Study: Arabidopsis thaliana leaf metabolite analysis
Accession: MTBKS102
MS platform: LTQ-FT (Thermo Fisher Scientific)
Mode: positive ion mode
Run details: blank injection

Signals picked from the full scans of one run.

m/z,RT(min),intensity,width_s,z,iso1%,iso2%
311.001,16.92,6.3e3,19,-,-,-
810.387,16.93,8.8e3,18,2,82,-
249.201,16.98,4.1e3,7,-,-,-
310.000,17.00,1.1e4,22,-,-,-
378.039,17.06,7.0e3,17,-,-,-
1104.704,17.09,8.1e3,18,-,-,-
1102.647,17.09,7.8e3,11,-,-,-
821.908,17.09,7.1e3,8,-,-,-
609.262,17.09,5.5e3,13,-,-,-
235.184,17.09,5.0e3,7,-,-,-
307.995,17.09,3.5e3,8,-,-,-
609.291,17.11,7.8e3,7,-,-,-
236.184,17.12,1.5e4,7,-,-,-
249.206,17.18,1.4e4,14,-,-,-
271.188,17.20,7.6e3,22,-,-,-
811.441,17.20,5.2e3,10,-,-,-
309.993,17.21,5.1e3,25,-,-,-
810.387,17.23,7.1e3,8,-,-,-
1118.668,17.23,5.6e3,20,-,-,-
307.996,17.23,3.9e3,15,-,-,-
609.263,17.29,4.9e3,8,-,-,-
376.041,17.31,1.1e4,7,-,-,-
236.184,17.40,1.9e4,21,-,-,-
1101.643,17.40,6.2e3,5,-,-,-
540.946,17.40,5.0e3,6,-,-,-
821.406,17.46,8.5e3,8,-,-,-
307.996,17.51,5.6e3,21,-,-,-
249.206,17.53,1.5e4,21,-,-,-
818.913,17.56,5.6e3,18,-,-,-
1102.645,17.57,4.8e3,7,-,-,-
311.997,17.59,6.0e3,12,-,-,-
376.041,17.70,1.1e4,7,-,-,-
249.206,17.71,1.6e4,13,-,-,-
811.919,17.76,1.7e4,6,-,-,-
235.178,17.76,1.7e4,5,-,-,-
308.003,17.76,1.0e4,7,-,-,-
311.001,17.76,8.1e3,14,-,-,-
810.387,17.76,7.8e3,5,-,-,-
311.995,17.77,1.8e4,27,-,-,-
609.263,17.77,6.9e3,16,-,-,-
1121.734,17.84,4.9e3,9,-,-,-
249.206,17.85,1.3e4,4,-,-,-
376.031,17.87,4.5e3,9,-,-,-
235.193,17.88,2.9e3,8,-,-,-
249.206,17.92,1.5e4,12,-,-,-
379.038,17.93,1.0e4,9,-,-,-
1104.706,17.93,9.0e3,11,-,-,-
607.265,17.95,8.7e3,8,-,-,-
611.287,17.95,7.9e3,14,-,-,-
1101.644,17.96,7.5e3,19,-,-,-
307.996,17.96,4.1e3,7,-,-,-
249.206,18.01,1.3e4,10,-,-,-
377.041,18.04,1.2e4,10,-,-,-
607.265,18.12,6.2e3,7,-,-,-
249.206,18.16,1.2e4,10,-,-,-
810.387,18.21,7.6e3,21,-,-,-
1118.669,18.23,5.9e3,10,-,-,-
1102.647,18.24,6.5e3,17,-,-,-
271.188,18.27,6.6e3,19,-,-,-
311.997,18.30,4.0e3,8,-,-,-
307.995,18.32,5.9e3,16,-,-,-
249.206,18.38,1.6e4,12,-,-,-
376.031,18.41,4.6e3,4,-,-,-
821.908,18.43,7.1e3,10,-,-,-
376.041,18.47,1.0e4,17,-,-,-
810.889,18.47,9.3e3,5,-,-,-
540.612,18.49,1.2e4,6,-,-,-
311.001,18.49,9.8e3,6,-,-,-
378.039,18.49,9.6e3,5,-,-,-
609.263,18.49,7.5e3,12,-,-,-
1118.669,18.51,9.0e3,10,-,-,-
821.406,18.51,8.3e3,14,-,-,-
811.919,18.52,1.7e4,16,-,-,-
271.188,18.57,5.6e3,15,-,-,-
1125.631,18.61,5.5e3,8,-,-,-
249.206,18.63,1.6e4,7,-,-,-
1104.706,18.68,1.1e4,21,-,-,-
1102.647,18.68,8.7e3,8,-,-,-
818.413,18.71,8.3e3,7,-,-,-
810.887,18.75,6.6e3,8,-,-,-
1118.664,18.75,6.4e3,10,-,-,-
811.919,18.77,1.9e4,9,-,-,-
376.042,18.77,1.2e4,7,-,-,-
311.995,18.79,2.0e4,11,-,-,-
235.178,18.79,1.4e4,6,-,-,-
953.432,18.79,1.3e4,7,-,-,-
1101.644,18.79,1.3e4,5,-,-,-
310.000,18.79,1.1e4,10,-,-,-
307.996,18.79,8.6e3,7,-,-,-
249.206,18.80,1.6e4,5,-,-,-
607.264,18.89,6.8e3,15,-,-,-
271.188,18.91,7.3e3,8,-,-,-
378.039,18.96,7.7e3,8,-,-,-
1118.667,18.96,5.0e3,4,-,-,-
810.386,18.97,8.9e3,45,-,-,-
818.412,18.97,6.8e3,9,-,-,-
378.027,18.97,4.5e3,8,-,-,-
249.206,19.00,1.6e4,19,-,-,-
810.887,19.02,5.1e3,18,-,-,-
821.909,19.03,5.8e3,4,-,-,-
311.995,19.05,1.7e4,6,-,-,-
1125.630,19.06,5.3e3,13,-,-,-
236.184,19.08,2.1e4,8,-,-,-
1102.648,19.11,5.6e3,15,-,-,-
271.188,19.19,7.1e3,22,-,-,-
1118.669,19.24,5.9e3,19,-,-,-
249.206,19.25,1.6e4,5,-,-,-
378.039,19.25,8.9e3,10,-,-,-
811.387,19.27,4.5e3,5,-,-,-
821.905,19.30,6.1e3,9,-,-,-
249.206,19.31,1.7e4,13,-,-,-
611.287,19.34,8.8e3,10,-,-,-
1125.628,19.34,5.1e3,5,-,-,-
609.264,19.36,7.0e3,50,-,-,-
810.888,19.41,5.4e3,15,-,-,-
235.184,19.44,4.5e3,6,-,-,-
376.031,19.52,4.2e3,8,-,-,-
1102.647,19.64,6.9e3,12,-,-,-
1104.705,19.65,1.1e4,47,-,-,-
249.206,19.67,1.8e4,18,-,-,-
1125.630,19.67,6.3e3,18,-,-,-
607.264,19.69,5.4e3,6,-,-,-
810.889,19.73,6.0e3,19,-,-,-
821.404,19.78,7.8e3,20,-,-,-
379.038,19.79,1.3e4,16,-,-,-
1148.763,19.86,7.7e3,6,-,-,-
376.042,19.92,1.3e4,19,-,-,-
1104.705,19.98,8.5e3,20,-,-,-
611.287,19.98,7.6e3,10,-,-,-
1118.668,19.99,7.5e3,35,-,-,-
1139.654,20.01,6.5e3,5,-,-,-
378.028,20.07,5.1e3,20,-,-,-
311.995,20.09,2.1e4,7,-,-,-
311.001,20.09,1.1e4,14,-,-,-
271.188,20.10,1.0e4,40,-,-,-
249.206,20.13,1.3e4,10,-,-,-
953.427,20.15,8.8e3,9,-,-,-
540.612,20.17,8.0e3,9,-,-,-
607.265,20.17,8.0e3,12,-,-,-
271.188,20.18,8.8e3,30,-,-,-
1121.731,20.18,6.2e3,9,-,-,-
249.206,20.21,1.7e4,9,-,-,-
610.295,20.26,4.3e3,5,-,-,-
377.041,20.27,1.2e4,20,1,33,-
821.405,20.32,7.2e3,21,-,-,-
609.264,20.35,6.6e3,35,-,-,-
307.996,20.35,4.3e3,13,-,-,-
1124.626,20.37,1.6e4,102,-,-,-
611.287,20.43,8.0e3,20,-,-,-
810.888,20.44,6.2e3,31,-,-,-
1101.644,20.46,8.5e3,17,1,86,-
378.028,20.46,4.8e3,18,-,-,-
378.039,20.54,1.1e4,23,-,-,-
540.612,20.54,1.1e4,7,-,-,-
249.206,20.55,1.9e4,22,-,-,-
376.041,20.55,1.3e4,8,-,-,-
1125.630,20.58,8.5e3,16,-,-,-
1118.668,20.62,6.1e3,27,-,-,-
236.184,20.72,2.1e4,10,-,-,-
310.001,20.72,1.0e4,7,-,-,-
249.206,20.77,1.7e4,15,-,-,-
1104.706,20.80,1.7e4,11,-,-,-
311.001,20.83,7.1e3,11,-,-,-
609.264,20.86,6.9e3,16,-,-,-
249.206,20.88,1.5e4,15,-,-,-
376.041,20.89,9.8e3,10,-,-,-
810.888,20.89,6.3e3,36,-,-,-
378.039,20.92,9.0e3,30,-,-,-
1102.644,20.92,4.1e3,12,-,-,-
818.416,20.94,4.6e3,8,-,-,-
235.183,20.96,2.1e4,4,-,-,-
271.188,20.96,9.1e3,19,-,-,-
307.996,20.99,5.4e3,11,-,-,-
818.914,20.99,4.8e3,7,-,-,-
236.184,21.00,2.2e4,32,-,-,-
311.995,21.00,2.0e4,36,-,-,-
236.185,21.00,5.5e3,23,-,-,-
376.031,21.10,5.0e3,27,-,-,-
1118.669,21.19,8.4e3,29,-,-,-
249.207,21.22,1.3e4,4,-,-,-
818.411,21.23,6.8e3,9,-,-,-
249.206,21.25,1.8e4,22,-,-,-
540.612,21.25,8.7e3,7,-,-,-
953.441,21.27,1.2e4,7,-,-,-
810.320,21.27,7.7e3,6,-,-,-
609.264,21.28,8.5e3,6,-,-,-
235.184,21.30,7.1e3,13,-,-,-
1101.643,21.31,1.1e4,47,-,-,-
249.206,21.34,1.7e4,6,-,-,-
1124.735,21.34,1.2e4,6,-,-,-
810.386,21.34,7.0e3,37,-,-,-
1124.626,21.36,1.7e4,37,1,52,-
1102.644,21.36,1.1e4,20,-,-,-
249.206,21.53,1.6e4,7,-,-,-
236.184,21.54,2.1e4,16,-,-,-
1139.651,21.54,9.9e3,7,-,-,-
376.031,21.56,7.2e3,18,-,-,-
249.206,21.62,1.6e4,5,-,-,-
1123.526,21.62,4.4e3,12,-,-,-
611.287,21.67,9.3e3,19,-,-,-
1139.653,21.73,5.8e3,6,-,-,-
378.039,21.74,1.2e4,6,-,-,-
540.611,21.74,1.1e4,10,-,-,-
1125.630,21.82,6.0e3,10,-,-,-
271.188,21.87,8.4e3,23,-,-,-
810.889,21.87,5.3e3,11,-,-,-
609.291,21.90,1.3e4,8,-,-,-
377.041,21.93,1.1e4,25,-,-,-
810.387,21.93,9.1e3,14,-,-,-
376.032,21.95,4.9e3,13,-,-,-
309.004,21.99,1.1e4,83,-,-,-
1124.810,21.99,4.0e3,6,-,-,-
540.612,22.02,1.0e4,9,-,-,-
236.185,22.04,1.6e4,9,-,-,-
236.184,22.07,2.0e4,19,-,-,-
1102.645,22.08,7.0e3,17,-,-,-
309.994,22.08,4.9e3,7,-,-,-
607.265,22.12,7.1e3,8,-,-,-
249.207,22.16,1.3e4,7,-,-,-
821.406,22.16,9.9e3,5,-,-,-
379.038,22.19,1.4e4,23,-,-,-
378.039,22.19,1.1e4,8,-,-,-
1119.675,22.19,5.8e3,11,-,-,-
376.042,22.29,1.2e4,19,-,-,-
308.003,22.30,1.0e4,21,-,-,-
810.887,22.30,7.5e3,29,-,-,-
607.265,22.35,7.6e3,7,-,-,-
379.038,22.38,9.3e3,20,-,-,-
810.387,22.38,8.4e3,6,-,-,-
1118.669,22.38,6.6e3,50,-,-,-
540.613,22.38,5.9e3,11,-,-,-
271.188,22.42,8.6e3,58,-,-,-
309.004,22.46,9.5e3,8,-,-,-
307.995,22.47,5.6e3,6,-,-,-
376.031,22.49,5.7e3,11,-,-,-
378.039,22.50,1.1e4,12,-,-,-
609.264,22.50,7.2e3,37,-,-,-
1121.732,22.58,7.0e3,6,-,-,-
1127.688,22.66,8.0e3,6,-,-,-
308.003,22.67,8.8e3,13,-,-,-
249.206,22.73,1.2e4,9,-,-,-
311.995,22.86,2.1e4,27,-,-,-
540.612,22.86,7.6e3,6,-,-,-
377.032,22.92,3.4e3,5,-,-,-
1148.760,23.00,1.1e4,8,-,-,-
378.040,23.03,8.6e3,14,-,-,-
309.004,23.04,1.1e4,17,-,-,-
810.888,23.12,6.8e3,32,-,-,-
376.031,23.12,6.8e3,17,-,-,-
540.611,23.13,1.2e4,6,-,-,-
810.342,23.13,5.1e3,13,-,-,-
379.038,23.15,1.2e4,44,-,-,-
1121.731,23.15,8.6e3,5,-,-,-
249.206,23.17,2.0e4,30,-,-,-
1118.668,23.20,9.2e3,31,-,-,-
953.416,23.23,1.2e4,9,-,-,-
540.612,23.27,1.1e4,6,-,-,-
249.206,23.29,1.7e4,14,-,-,-
376.042,23.29,1.2e4,48,-,-,-
611.287,23.30,8.4e3,8,-,-,-
1101.643,23.47,1.1e4,19,-,-,-
378.039,23.51,1.1e4,12,-,-,-
376.041,23.57,1.2e4,13,-,-,-
1102.649,23.58,9.4e3,18,-,-,-
249.206,23.60,1.7e4,13,-,-,-
1118.666,23.66,8.9e3,8,-,-,-
540.612,23.67,6.8e3,7,-,-,-
810.887,23.69,7.6e3,17,-,-,-
1139.650,23.75,1.3e4,7,-,-,-
1148.762,23.75,1.2e4,12,-,-,-
307.996,23.77,5.6e3,6,-,-,-
249.206,23.78,1.3e4,9,-,-,-
309.004,23.83,1.3e4,10,-,-,-
1125.630,23.86,1.2e4,13,-,-,-
1104.705,23.92,1.1e4,9,-,-,-
309.994,23.92,5.7e3,4,-,-,-
311.996,23.97,1.4e4,5,-,-,-
810.888,23.97,6.2e3,5,-,-,-
1102.646,23.97,5.9e3,10,-,-,-
249.206,24.00,1.6e4,12,-,-,-
611.287,24.03,1.0e4,17,-,-,-
311.995,24.04,1.9e4,28,-,-,-
953.431,24.04,1.7e4,18,-,-,-
311.001,24.04,1.4e4,7,-,-,-
376.042,24.04,1.2e4,16,-,-,-
1119.673,24.04,9.6e3,6,-,-,-
821.406,24.04,9.0e3,17,-,-,-
1101.644,24.08,8.5e3,15,-,-,-
310.000,24.15,9.6e3,11,-,-,-
1118.669,24.17,7.2e3,24,-,-,-
377.041,24.21,1.5e4,12,-,-,-
810.386,24.21,9.7e3,27,-,-,-
540.612,24.23,9.8e3,8,-,-,-
311.997,24.23,6.2e3,6,-,-,-
607.265,24.23,6.0e3,6,-,-,-
271.188,24.31,1.3e4,11,-,-,-
309.004,24.31,9.8e3,22,-,-,-
1102.646,24.31,5.6e3,13,-,-,-
821.909,24.34,8.1e3,8,-,-,-
810.887,24.34,6.6e3,6,-,-,-
953.433,24.35,1.4e4,7,-,-,-
378.039,24.42,9.3e3,19,-,-,-
540.612,24.49,1.2e4,5,-,-,-
1125.631,24.49,6.3e3,10,-,-,-
810.887,24.51,6.6e3,22,-,-,-
1118.667,24.52,8.7e3,34,-,-,-
309.004,24.55,8.2e3,10,-,-,-
376.031,24.57,5.3e3,8,-,-,-
271.188,24.58,9.7e3,18,-,-,-
235.184,24.58,5.0e3,6,-,-,-
1101.644,24.62,9.8e3,72,1,67,-
249.206,24.65,1.7e4,10,-,-,-
818.412,24.66,6.6e3,6,-,-,-
609.290,24.69,1.9e4,7,-,-,-
376.031,24.77,4.7e3,11,-,-,-
376.042,24.79,1.0e4,21,-,-,-
311.996,24.80,1.6e4,6,-,-,-
609.264,24.80,7.2e3,28,-,-,-
249.206,24.82,1.7e4,9,-,-,-
309.004,24.83,7.6e3,18,-,-,-
607.264,24.85,7.2e3,17,-,-,-
1121.730,24.85,6.3e3,19,-,-,-
1102.645,24.86,6.5e3,20,-,-,-
378.039,24.88,1.2e4,15,-,-,-
1139.655,24.88,1.0e4,11,-,-,-
311.001,24.88,9.4e3,29,-,-,-
378.028,24.88,6.3e3,8,-,-,-
1125.630,25.06,6.7e3,6,-,-,-
376.031,25.06,6.0e3,8,-,-,-
1104.708,25.09,8.9e3,5,-,-,-
1118.669,25.09,8.2e3,13,-,-,-
810.386,25.11,9.5e3,33,-,-,-
249.206,25.13,1.6e4,6,-,-,-
953.441,25.13,1.1e4,6,-,-,-
376.042,25.16,1.4e4,11,-,-,-
309.004,25.16,1.1e4,19,-,-,-
271.188,25.19,9.0e3,24,-,-,-
307.996,25.22,6.9e3,8,-,-,-
378.039,25.23,1.3e4,8,-,-,-
1102.646,25.23,5.1e3,6,-,-,-
249.206,25.25,1.4e4,7,-,-,-
540.612,25.26,1.2e4,18,-,-,-
611.287,25.26,6.4e3,6,-,-,-
249.206,25.42,1.4e4,4,-,-,-
609.292,25.42,1.2e4,6,-,-,-
1139.651,25.43,1.2e4,13,-,-,-
611.287,25.43,1.2e4,9,-,-,-
818.410,25.43,7.4e3,13,-,-,-
609.263,25.43,7.2e3,63,-,-,-
249.206,25.48,1.7e4,14,-,-,-
1125.630,25.51,7.6e3,6,-,-,-
810.888,25.54,7.4e3,40,-,-,-
607.265,25.57,7.1e3,7,-,-,-
311.001,25.62,1.2e4,6,-,-,-
309.004,25.63,1.1e4,31,-,-,-
1102.646,25.66,8.2e3,14,-,-,-
953.431,25.68,1.1e4,9,-,-,-
1125.630,25.71,7.1e3,11,-,-,-
236.184,25.74,2.0e4,5,-,-,-
249.206,25.77,1.7e4,7,-,-,-
1101.644,25.77,7.5e3,17,-,-,-
311.995,25.80,2.1e4,22,-,-,-
821.907,25.80,5.4e3,11,-,-,-
810.887,25.82,5.1e3,6,-,-,-
249.206,25.83,1.5e4,6,-,-,-
271.188,25.85,1.1e4,11,-,-,-
378.028,25.87,4.2e3,8,-,-,-
1104.706,25.88,7.8e3,19,-,-,-
811.445,25.88,5.7e3,6,-,-,-
540.612,25.90,9.5e3,6,-,-,-
249.206,25.97,1.8e4,7,-,-,-
376.042,25.97,1.2e4,20,-,-,-
540.947,25.97,8.2e3,4,-,-,-
1101.644,25.99,1.0e4,3,-,-,-
810.387,25.99,7.2e3,20,-,-,-
1102.645,26.07,7.4e3,15,-,-,-
1139.655,26.08,1.8e4,11,-,-,-
235.177,26.10,1.2e4,8,-,-,-
271.188,26.13,8.0e3,17,-,-,-
309.994,26.19,7.4e3,7,-,-,-
540.612,26.25,1.0e4,11,-,-,-
810.388,26.28,1.0e4,5,-,-,-
611.287,26.31,7.8e3,8,-,-,-
1102.648,26.31,6.2e3,8,-,-,-
249.206,26.33,1.7e4,13,-,-,-
378.039,26.34,1.2e4,7,-,-,-
1125.631,26.36,4.8e3,6,-,-,-
1102.644,26.41,6.9e3,15,-,-,-
1118.667,26.41,6.6e3,12,-,-,-
953.424,26.47,1.3e4,12,-,-,-
309.004,26.47,9.7e3,27,-,-,-
307.996,26.51,4.5e3,6,-,-,-
249.206,26.53,1.6e4,11,-,-,-
311.001,26.54,9.7e3,9,-,-,-
249.206,26.59,1.7e4,12,-,-,-
611.287,26.64,8.8e3,21,-,-,-
821.404,26.64,8.7e3,15,-,-,-
609.290,26.65,1.4e4,6,-,-,-
311.995,26.71,2.1e4,85,-,-,-
540.612,26.73,9.5e3,6,-,-,-
